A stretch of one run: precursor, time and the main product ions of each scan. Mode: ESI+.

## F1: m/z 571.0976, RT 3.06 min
Strong: 301.0728
Medium: 302.0753	293.0134
Weak: 303.0706	294.0167	226.0273

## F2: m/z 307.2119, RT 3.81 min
Strong: 171.0141	155.0185	153.0027	137.0083
Medium: 223.1174	172.0143	157.0176	139.0233	138.0094	121.0132
Weak: 239.1145	173.0119	157.9960	156.9972	156.0206	149.0499	139.0077

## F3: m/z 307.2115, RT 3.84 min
Strong: 171.0139	155.0185	153.0033	137.0077
Medium: 223.1172	172.0132	157.0168	154.0041	121.0130
Weak: 307.2095	237.0838	189.0238	173.0164	156.9973	156.0199	138.9858	118.9995	95.0859

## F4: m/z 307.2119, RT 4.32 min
Strong: 171.0138	155.0196	153.0037	137.0081	121.0135
Medium: 239.1112	223.1194	173.0117	172.0139	138.0090
Weak: 255.0926	240.1135	237.0813	205.1063	200.0974	175.0110	163.1152	158.0522	157.0162	156.9974	156.0749	154.0001	139.0734	139.0095	138.9874	122.0133

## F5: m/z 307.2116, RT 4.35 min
Strong: 171.0140	155.0182	153.0039	137.0080
Medium: 239.1121	223.1175	173.0112	172.0146	156.0209	154.0026	139.0231	121.0136
Weak: 290.2074	175.0217	156.9988	145.1036	139.0057	138.0109	123.0809	122.9930	122.0115

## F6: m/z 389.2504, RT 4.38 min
Strong: 389.2501	387.2330
Weak: 387.1135	200.0976	158.0517

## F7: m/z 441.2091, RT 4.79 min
Strong: 441.2091
Medium: 439.2322	267.1230	255.1153	253.1424	235.1291	223.0943	197.0786	195.0952	183.0629	181.0871	139.0771	123.0783	123.0424

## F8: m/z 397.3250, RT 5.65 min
Strong: 379.3140
Medium: 397.3215	381.3090	380.3173

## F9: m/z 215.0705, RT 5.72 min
Strong: 212.1070	184.1123
Medium: 213.1104	196.1101	185.1131	139.0280	121.0159	103.0073
Weak: 190.0503	182.0970	156.0826	84.9971

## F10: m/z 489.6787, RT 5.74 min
Strong: 342.1176	333.1135	328.1021	314.0870	268.0966
Medium: 489.6799	388.1066	343.1205	334.0959	319.0974	316.0851	269.1002
Weak: 389.1100	378.0855	360.0746	344.1144	329.1029	305.0829	286.1081

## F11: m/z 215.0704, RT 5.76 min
Strong: 212.1073	184.1119
Medium: 213.1114	185.1166	121.0162

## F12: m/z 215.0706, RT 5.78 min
Strong: 212.1059	184.1103	103.0088

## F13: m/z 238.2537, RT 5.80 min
Strong: 238.2523
Medium: 212.1016	203.5639	126.0948

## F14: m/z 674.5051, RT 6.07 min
Strong: 578.5235	577.5215	576.4986	575.5059	175.1322	117.0922
Medium: 674.5071	233.1720	118.0948

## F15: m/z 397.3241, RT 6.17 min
Strong: 380.3169	379.3142
Medium: 397.3243	381.3152
Weak: 321.3324

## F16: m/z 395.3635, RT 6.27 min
Strong: 379.3130	197.2011
Medium: 395.3618	380.3194	378.3541	377.3531	198.1810
Weak: 381.3130	321.3322	198.2050	163.1473

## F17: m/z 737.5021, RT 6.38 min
Strong: 737.5026
Weak: 737.3441

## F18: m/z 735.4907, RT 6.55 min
Strong: 735.4882
Medium: 549.4922	547.4697	371.1590
Weak: 552.5050	437.1884

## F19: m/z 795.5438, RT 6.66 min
Strong: 795.5440
Weak: 795.3657

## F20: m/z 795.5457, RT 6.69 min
Strong: 795.5439
Weak: 73.9719

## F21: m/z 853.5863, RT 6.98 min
Strong: 853.5887
Weak: 575.5301	575.4952	283.0201

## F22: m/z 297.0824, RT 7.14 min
Strong: 283.0313	281.0512	268.0009	266.9990	225.0424
Medium: 285.0274	284.0333	282.2809	282.0518	268.9969	265.0199	248.9931	227.0467	226.0406	119.0883	73.0480

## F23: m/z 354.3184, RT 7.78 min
Strong: 331.3025	131.0892	117.0731	99.0628	97.0470	77.0058	75.0261	61.0123
Medium: 313.2904	295.2797	147.0850	132.0898	107.0510	103.0569	95.0161	93.0377	85.0485

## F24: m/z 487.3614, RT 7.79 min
Strong: 487.3607
Weak: 140.0684

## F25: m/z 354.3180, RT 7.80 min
Strong: 331.3038	147.0834	131.0896	117.0736	99.0641	97.0477	95.0160	93.0361	77.0066	75.0261	61.0121
Medium: 313.2936	141.1101	135.0820	115.0559	107.0528	97.0973	95.0883	89.0443	78.0048

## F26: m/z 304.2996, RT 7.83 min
Strong: 304.2989
Medium: 80.0519

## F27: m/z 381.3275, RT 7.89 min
Strong: 381.3301
Medium: 365.3004	364.3214	363.3197	145.0421	129.0479	113.0160
Weak: 347.2846	111.0383

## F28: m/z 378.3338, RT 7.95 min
Strong: 378.3328	145.0438	129.0481
Medium: 365.2970	363.3171	127.0330
Weak: 149.0226

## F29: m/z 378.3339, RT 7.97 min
Strong: 378.3352	129.0467
Medium: 365.2980	363.3181	145.0427	111.0366
Weak: 347.2895	199.1472	157.1035	131.0290	127.0314

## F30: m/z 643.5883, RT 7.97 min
Strong: 643.5856	391.3058	171.0144	155.0183	153.0024	137.0084
Medium: 408.3013	407.3010	393.3022	392.3082	173.0133	172.0141	156.0190	154.0053	138.0101	121.0132
Weak: 625.5898	389.2866	373.3005	157.0164

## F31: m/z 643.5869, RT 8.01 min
Strong: 643.5862	391.3065	171.0133	155.0195	153.0021	137.0077
Medium: 640.5571	408.2977	407.2971	393.3063	392.3068	283.2620	173.0103	172.0142	154.0042	139.0232	121.0126
Weak: 641.4321	547.4639	389.2842	373.2987	138.9908

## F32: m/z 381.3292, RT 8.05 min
Strong: 381.3305	129.0473
Medium: 365.2986	363.3175	145.0425	130.0493
Weak: 364.3210	347.2865	131.0297	127.0297	113.0181	111.0356

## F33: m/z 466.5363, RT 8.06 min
Strong: 466.5342
Medium: 449.2370	448.2340	447.2373
Weak: 450.2275	225.0432

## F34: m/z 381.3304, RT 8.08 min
Strong: 381.3298	129.0477
Medium: 365.2968	364.3243	363.3166	145.0424	131.0269
Weak: 366.3062	146.0430	130.0504	111.0398

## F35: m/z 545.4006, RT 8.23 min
Strong: 545.4006
Medium: 543.4135

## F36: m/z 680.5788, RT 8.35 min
Strong: 353.2838
Medium: 369.2897	368.7861	368.2872	359.7842	359.2829	354.2882	350.2805
Weak: 360.2817	350.7874	212.1435	203.1455

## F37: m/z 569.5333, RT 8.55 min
Strong: 569.5330
Medium: 551.5151	331.3040	317.2518

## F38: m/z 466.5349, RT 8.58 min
Strong: 466.5342
Medium: 449.2316	447.2374
Weak: 451.2362	448.2412

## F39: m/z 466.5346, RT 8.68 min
Strong: 466.5331
Medium: 449.2311	447.2330
Weak: 451.2302	450.2395	448.2312

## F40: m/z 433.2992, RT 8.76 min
Strong: 433.2977	267.0901	247.0117	229.0006	214.9866	213.0057	198.9919	197.0121	194.9946	179.0007
Medium: 283.0830	281.1059	268.0936	233.9973	232.9962	231.0168	230.9980	230.0005	217.0038	214.0035	210.9893	198.0132	196.9733	195.9988	182.9968	181.9795	180.9791	164.9857

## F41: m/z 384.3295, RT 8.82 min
Strong: 384.3284
Weak: 383.2088

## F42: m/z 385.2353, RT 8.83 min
Strong: 385.2375	383.3123	92.0526

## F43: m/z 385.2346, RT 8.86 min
Strong: 385.2333
Medium: 287.1238	92.0532

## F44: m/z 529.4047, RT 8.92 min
Strong: 529.4064
Medium: 527.3544	527.3038	526.4297

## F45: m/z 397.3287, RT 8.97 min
Strong: 397.3279
Medium: 380.3141	379.3155
Weak: 175.0140

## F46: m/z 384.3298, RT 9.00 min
Strong: 384.3284
Medium: 92.0535
Weak: 132.0502	74.0422

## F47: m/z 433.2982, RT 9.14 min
Strong: 433.2986	267.0896	247.0117	232.9974	229.0013	214.9862	213.0069	210.9905	198.9905	197.0112	194.9954	179.0012
Medium: 283.0864	282.1051	281.1046	231.0142	230.9987	230.0016	216.9975	214.0045	211.9904	199.9937	198.0119	196.9770	195.9964	182.9960	180.9796	164.9859

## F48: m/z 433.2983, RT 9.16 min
Strong: 433.2976	247.0110	229.0009	214.9861	213.0062	198.9901	197.0110	194.9957	180.9808
Medium: 283.0860	281.1046	268.0930	267.0880	232.9953	231.0162	230.9995	230.0015	217.0005	215.9850	214.0063	210.9920	200.9859	199.9912	198.0123	196.9745	182.9962	179.0007	164.9863

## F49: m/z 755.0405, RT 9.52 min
Strong: 184.0732
Weak: 185.0742	146.9797	117.0927

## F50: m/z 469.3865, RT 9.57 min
Strong: 469.3877	467.5372	466.5354
Weak: 433.3003	171.0134

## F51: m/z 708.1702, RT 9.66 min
Strong: 708.1696	361.0253	358.0650	357.0670	356.0706	355.0676	301.0586	300.0623	299.0626	225.0591	223.0622
Medium: 432.0873	431.0852	430.0922	374.0993	373.1000	372.1018	371.1050	362.0245	360.0295	359.0641	359.0298	302.0598	287.0080	286.0094	285.0083	227.0399	224.0620

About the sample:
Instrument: maXis
Preparation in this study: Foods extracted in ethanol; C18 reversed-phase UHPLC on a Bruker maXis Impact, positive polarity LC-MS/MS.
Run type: standard
Material: standard mix
Method: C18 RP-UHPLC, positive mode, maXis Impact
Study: FOOD Project - Plate 1
